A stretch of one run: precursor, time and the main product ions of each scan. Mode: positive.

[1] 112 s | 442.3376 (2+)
{"peakList": {"59.0493": 100,"89.0595": 64,"87.0439": 30,"101.0958": 27,"101.0595": 24,"103.0750": 22,"133.0859": 21,"145.1222": 19,"57.0701": 18,"117.0909": 17,"147.1010": 12,"143.6153": 12,"133.7809": 11,"110.9967": 10,"91.2189": 10,"60.7612": 10,"109.1729": 9,"56.8244": 9,"53.8773": 8}}

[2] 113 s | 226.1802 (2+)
{"peakList": {"226.1798": 100,"180.1744": 75,"163.1478": 36,"83.0855": 27,"81.0698": 27,"95.0854": 23,"97.1010": 18,"107.0854": 18,"121.1010": 18,"181.1584": 15,"198.1849": 12,"173.1321": 11,"111.0803": 9,"124.1120": 9,"208.1693": 8,"93.0696": 8,"69.0699": 8,"138.1279": 7,"97.0647": 7,"67.0542": 7,"55.0544": 7,"135.1168": 6,"57.0701": 6,"125.0956": 6,"79.0541": 6,"100.0755": 5,"86.0598": 5,"71.0855": 5}}

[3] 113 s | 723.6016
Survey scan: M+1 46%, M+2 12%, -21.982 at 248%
{"peakList": {"723.6002": 100,"89.0595": 4,"59.0491": 3,"494.5087": 3,"111.8565": 3,"74.0054": 2}}

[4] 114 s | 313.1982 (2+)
{"peakList": {"165.0881": 100,"181.1192": 21,"269.1710": 5,"59.0493": 5}}

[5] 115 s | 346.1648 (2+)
{"peakList": {"211.2054": 100,"149.0596": 90,"91.0542": 68,"254.2475": 46,"91.9978": 32,"240.0565": 29,"189.6710": 29,"54.0334": 25,"136.8103": 25,"90.8197": 24,"64.4559": 22,"93.8535": 21}}

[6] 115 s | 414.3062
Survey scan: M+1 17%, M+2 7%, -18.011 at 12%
{"peakList": {"101.0594": 100,"87.0440": 99,"59.0493": 92,"89.0596": 89,"103.0754": 50,"133.0851": 38,"115.0754": 33,"394.7972": 31,"234.0327": 26}}

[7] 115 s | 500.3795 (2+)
{"peakList": {"89.0597": 100,"103.0753": 56,"101.0596": 51,"87.0440": 37,"159.1374": 34,"133.0854": 31,"101.0960": 27,"87.0802": 24,"115.0753": 23,"124.4436": 22,"360.1302": 22,"215.1600": 22,"904.2752": 21,"387.4289": 21,"131.7632": 20,"147.1006": 19,"532.4215": 18,"121.1746": 18,"89.0126": 18,"73.1528": 15,"104.8406": 15}}

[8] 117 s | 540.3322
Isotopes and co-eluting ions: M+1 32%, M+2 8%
{"peakList": {"280.6967": 100,"91.9912": 84,"196.8392": 74,"138.8222": 74,"60.0557": 70,"80.9871": 68}}

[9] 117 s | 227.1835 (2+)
{"peakList": {"210.1847": 100,"227.1823": 46,"181.1780": 32,"81.0699": 25,"109.1010": 22,"95.0855": 20,"84.9595": 20,"164.1516": 15,"83.0855": 14,"85.0645": 13,"71.0490": 13,"107.0855": 12,"90.9765": 11,"69.0697": 11,"209.1529": 11,"121.1014": 10,"135.1165": 9,"123.0805": 9,"57.0701": 9,"174.1359": 9,"93.0697": 8,"67.0542": 8,"82.0732": 8,"125.0961": 8,"149.1319": 8,"55.0544": 7,"97.1008": 7,"240.9877": 7}}

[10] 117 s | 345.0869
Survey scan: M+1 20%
{"peakList": {"345.0862": 100,"91.9917": 2,"245.1056": 1,"111.9106": 1}}

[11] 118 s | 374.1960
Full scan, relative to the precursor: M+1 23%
{"peakList": {"60.0809": 100,"165.0884": 5,"91.9925": 4,"222.1802": 4,"181.1200": 4,"88.0300": 4,"88.9741": 4,"181.8223": 4,"91.0541": 4,"211.1899": 4,"67.0872": 3}}

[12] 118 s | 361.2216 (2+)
{"peakList": {"129.0180": 100,"185.0807": 37,"157.0130": 8,"186.8524": 3,"191.5374": 3,"120.3578": 3,"88.9496": 3}}

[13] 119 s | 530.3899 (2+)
{"peakList": {"89.0595": 100,"101.0595": 48,"87.0440": 43,"133.0858": 40,"103.0753": 33,"241.7845": 26,"270.7956": 25,"86.7973": 25,"219.5157": 24,"334.1340": 24,"98.6482": 23,"169.5715": 22,"105.4777": 21,"129.6768": 21,"88.9864": 19,"88.7147": 19,"85.3485": 19,"97.4943": 19,"91.8428": 19}}

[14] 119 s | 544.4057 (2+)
{"peakList": {"89.0596": 100,"101.0598": 34,"103.0752": 32,"101.0959": 28,"145.1224": 28,"159.1381": 23,"496.8316": 22,"133.0860": 22,"777.4429": 21,"161.0673": 21,"115.0751": 21,"87.0440": 20,"696.6012": 20,"173.8818": 19,"550.2916": 18,"650.1043": 18,"149.7509": 17,"111.3481": 17,"197.0647": 17,"1082.5349": 17,"538.8639": 16,"119.6478": 15}}

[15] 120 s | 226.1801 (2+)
{"peakList": {"226.1796": 100,"180.1745": 76,"163.1475": 52,"81.0697": 36,"95.0855": 34,"83.0854": 31,"107.0854": 23,"97.1011": 22,"121.1013": 18,"69.0698": 18,"67.0543": 17,"198.1855": 16,"181.1584": 11,"93.0698": 11,"91.9974": 10,"91.0539": 9,"97.0648": 9,"173.1321": 9,"160.7135": 9,"86.0599": 9,"126.1227": 8,"138.1837": 8,"124.1121": 8,"188.0826": 8,"163.7255": 7,"73.0800": 6,"54.5836": 6}}

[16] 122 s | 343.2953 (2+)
{"peakList": {"240.2318": 100,"105.0334": 20,"174.2593": 3}}

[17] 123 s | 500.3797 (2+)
{"peakList": {"89.0597": 100,"159.1376": 64,"133.0857": 35,"101.0959": 34,"747.3714": 34,"576.3337": 33,"103.0750": 33,"120.9984": 32,"174.3706": 31,"313.3318": 30,"272.7581": 29,"151.4424": 29,"311.1515": 27,"103.7196": 26,"81.2976": 24,"79.7214": 24,"79.7260": 24,"100.8041": 24}}

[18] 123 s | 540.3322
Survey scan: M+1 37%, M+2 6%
{"peakList": {"91.9913": 100,"110.0584": 61,"120.9804": 56,"89.0599": 56,"268.2418": 50,"130.0390": 49}}

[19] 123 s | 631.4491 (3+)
{"peakList": {"697.1628": 100,"354.7049": 71,"147.1012": 71,"684.9280": 68,"536.7812": 66,"345.6490": 60,"133.0858": 59,"226.5956": 56,"271.9198": 52,"191.1292": 48,"135.6646": 45,"142.4630": 39}}

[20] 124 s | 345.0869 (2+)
{"peakList": {"345.0865": 100,"326.4165": 2,"346.7617": 2,"74.4986": 2,"171.4635": 2,"142.5923": 2,"115.7390": 2,"67.9717": 2,"326.3712": 2,"88.5564": 1,"61.4647": 1,"75.6383": 1,"63.2782": 1,"62.7366": 1}}

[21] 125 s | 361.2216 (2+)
{"peakList": {"129.0180": 100,"185.0808": 43,"157.0132": 6,"139.0019": 6,"162.1378": 4,"327.0366": 4,"276.0838": 4,"82.8785": 4,"215.3073": 4,"131.6042": 4,"57.0701": 3,"238.2173": 3,"123.1647": 3,"92.6441": 3,"219.3378": 3,"141.1148": 3,"127.9424": 3,"118.1968": 3,"124.7136": 3,"71.3294": 3}}

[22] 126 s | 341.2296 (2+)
{"peakList": {"179.1034": 100,"163.0722": 40,"193.1194": 27,"165.0880": 23,"177.0873": 15,"223.1289": 14,"107.0854": 14,"181.1194": 13,"64.5935": 13,"103.5898": 12,"147.0538": 12,"81.0694": 12,"89.0854": 12,"275.9790": 12,"214.0531": 12,"59.8059": 11,"81.3672": 11,"50.1160": 10}}

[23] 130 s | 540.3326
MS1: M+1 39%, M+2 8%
{"peakList": {"79.8775": 100,"251.7530": 99,"537.6678": 95,"326.8077": 94,"89.0597": 92,"56.9506": 76,"60.9929": 67}}

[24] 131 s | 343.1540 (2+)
{"peakList": {"240.2319": 100,"163.0751": 43,"105.0334": 37}}

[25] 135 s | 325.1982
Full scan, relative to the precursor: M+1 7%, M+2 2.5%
{"peakList": {"177.0878": 100,"193.1201": 18,"281.1721": 9,"260.9035": 5}}

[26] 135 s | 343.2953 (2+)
{"peakList": {"240.2317": 100,"163.0752": 74,"105.0334": 58}}

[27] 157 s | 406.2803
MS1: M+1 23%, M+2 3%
{"peakList": {"185.0810": 100,"129.0184": 73,"334.9864": 71,"400.3544": 69,"72.0632": 60,"111.0678": 60,"85.8943": 59,"235.9832": 58}}

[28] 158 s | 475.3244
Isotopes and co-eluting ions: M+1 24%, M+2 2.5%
{"peakList": {"177.0882": 100,"281.1708": 25,"193.1199": 22,"313.2221": 6,"459.0023": 6,"272.1542": 5,"172.0191": 5,"160.1078": 5,"103.0963": 5,"137.1633": 5,"63.9720": 4}}

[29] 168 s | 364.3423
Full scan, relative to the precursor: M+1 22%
{"peakList": {"123.0900": 100,"125.3169": 78,"66.7106": 75,"125.7276": 73,"59.7730": 72,"77.9464": 69,"91.7837": 69,"55.1408": 64,"60.3209": 64,"58.8960": 60}}

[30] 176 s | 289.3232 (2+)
{"peakList": {"289.3228": 100,"90.9765": 57,"271.3116": 17,"259.3120": 16,"281.1330": 10,"180.6341": 9,"111.1801": 9,"108.4330": 9,"193.0141": 8,"55.2053": 8,"92.9735": 8,"63.3896": 7,"54.2780": 7}}

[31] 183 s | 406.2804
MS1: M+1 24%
{"peakList": {"185.0808": 100,"325.0411": 71,"88.9490": 70,"300.2310": 65,"62.9685": 45}}

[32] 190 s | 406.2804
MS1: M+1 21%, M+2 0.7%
{"peakList": {"185.0806": 100,"129.0178": 86,"185.7010": 50,"62.4429": 49,"93.5351": 49,"60.3504": 45,"75.1123": 45,"82.9783": 44,"65.7030": 42,"50.3394": 40,"53.4994": 37}}

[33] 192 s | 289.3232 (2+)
{"peakList": {"289.3224": 100,"90.9764": 49,"259.3112": 20,"141.1470": 9,"126.9719": 9,"143.5777": 9,"58.4067": 8,"89.6373": 8,"56.0494": 8,"51.5807": 8,"121.2947": 8,"66.0799": 8,"51.4501": 7}}

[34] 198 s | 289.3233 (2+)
{"peakList": {"289.3225": 100,"90.9767": 34,"259.3110": 21,"271.3116": 13,"56.0496": 9,"173.9326": 7,"254.0913": 6,"60.2801": 6,"121.1001": 6,"95.0856": 6,"81.0695": 6,"308.8990": 6,"96.7614": 6,"215.6514": 5,"67.0543": 5,"78.3737": 5,"78.1936": 5,"53.6497": 4}}

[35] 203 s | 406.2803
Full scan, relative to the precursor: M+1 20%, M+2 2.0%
{"peakList": {"129.0182": 100,"173.8386": 79,"85.1005": 57,"50.9301": 51}}

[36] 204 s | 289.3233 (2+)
{"peakList": {"289.3225": 100,"259.3134": 18,"90.9766": 16,"271.3123": 14,"56.0497": 8,"95.0853": 8,"67.0543": 7,"79.0542": 5,"111.0791": 4,"75.9023": 4,"131.1811": 4,"245.7626": 4,"101.4678": 3,"78.8981": 3,"59.5264": 3,"62.2302": 3,"53.8137": 3}}

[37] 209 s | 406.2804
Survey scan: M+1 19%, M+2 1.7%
{"peakList": {"185.0807": 100,"129.0180": 72,"272.4848": 50,"143.7910": 42,"91.8496": 35,"57.9696": 33,"60.3627": 31,"59.3824": 31}}

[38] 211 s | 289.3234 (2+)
{"peakList": {"289.3225": 100,"90.9766": 23,"259.3123": 23,"271.3114": 17,"93.0701": 6,"161.9799": 6,"111.7843": 6,"60.3077": 6,"75.5351": 6,"66.4906": 5,"91.1893": 5,"90.0784": 5,"74.1922": 5}}

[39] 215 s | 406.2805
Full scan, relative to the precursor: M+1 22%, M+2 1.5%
{"peakList": {"185.0820": 100,"375.0211": 62,"294.0602": 59,"152.1620": 58,"334.2219": 57,"89.1132": 53,"60.0914": 46}}

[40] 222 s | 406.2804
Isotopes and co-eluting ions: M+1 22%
{"peakList": {"185.0809": 100,"129.0179": 96,"138.0707": 37,"306.8731": 36,"389.0843": 33,"296.9179": 32,"146.0609": 32,"105.0668": 29,"148.8461": 28,"100.9206": 26}}

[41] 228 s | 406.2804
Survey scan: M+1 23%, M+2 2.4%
{"peakList": {"185.0805": 100,"129.0179": 86,"334.3479": 66,"174.0391": 58,"293.8248": 54,"337.9265": 53,"88.9697": 42}}

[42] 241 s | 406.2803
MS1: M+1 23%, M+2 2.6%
{"peakList": {"185.0807": 100,"129.0182": 51,"191.2306": 39,"88.9332": 36}}

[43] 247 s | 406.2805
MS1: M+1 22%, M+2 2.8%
{"peakList": {"185.0807": 100,"129.0182": 72,"95.5573": 42,"348.3271": 37,"258.6090": 37,"52.2110": 35,"71.2350": 34,"118.1785": 34}}

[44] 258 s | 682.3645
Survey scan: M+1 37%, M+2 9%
{"peakList": {"381.3842": 100,"382.3876": 58,"646.6279": 53,"100.1119": 49,"498.2709": 27,"608.2813": 27,"364.3574": 27,"606.3242": 26,"315.9037": 26,"121.0220": 25,"390.2362": 23,"89.0819": 19}}

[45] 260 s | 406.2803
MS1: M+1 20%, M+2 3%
{"peakList": {"185.0811": 100,"129.0180": 89,"134.5172": 62,"122.6315": 55,"215.2806": 54,"377.4880": 53,"293.6536": 51,"76.6816": 43,"114.6065": 43,"70.1245": 40,"84.7866": 39,"56.1466": 35}}

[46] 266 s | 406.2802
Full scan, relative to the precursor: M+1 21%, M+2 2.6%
{"peakList": {"129.0179": 100,"185.0806": 73,"350.0056": 33,"83.9666": 32,"395.8514": 32,"295.7285": 31,"95.1236": 26,"59.9617": 23}}

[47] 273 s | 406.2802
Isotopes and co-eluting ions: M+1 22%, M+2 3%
{"peakList": {"129.0180": 100,"185.0811": 98,"229.0740": 46,"201.1840": 44,"175.1654": 41}}

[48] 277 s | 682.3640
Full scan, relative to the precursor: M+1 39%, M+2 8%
{"peakList": {"381.3821": 100,"581.2380": 91,"646.6306": 59,"100.1120": 55,"637.2986": 55,"525.1809": 46,"382.3861": 43,"337.0224": 40,"364.3556": 28,"393.0839": 25,"645.6228": 22,"365.3561": 18,"59.0914": 17,"128.0606": 16,"69.9340": 15,"105.1262": 14}}

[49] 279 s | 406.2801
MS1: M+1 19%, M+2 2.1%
{"peakList": {"185.0805": 100,"129.0180": 85,"312.2234": 42,"220.1064": 36,"51.9164": 31}}

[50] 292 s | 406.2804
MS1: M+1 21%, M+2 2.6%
{"peakList": {"129.0183": 100,"185.0816": 100,"151.9527": 47,"173.8957": 45,"218.7662": 43,"191.0158": 41}}

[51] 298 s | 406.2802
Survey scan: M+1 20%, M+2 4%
{"peakList": {"185.0807": 100,"129.0180": 89,"134.1357": 31,"267.0941": 29,"53.9228": 22}}

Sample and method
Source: Homo sapiens
Acquired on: Thermo Q Exactive Orbitrap
Genotype: wild type
Time: 24 hours
Method: reversed phase C30, positive mode
Material: lung cancer cells
Strain: A549
Sample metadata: treatment: 10pc FBS and [U-13C6] glucose
Data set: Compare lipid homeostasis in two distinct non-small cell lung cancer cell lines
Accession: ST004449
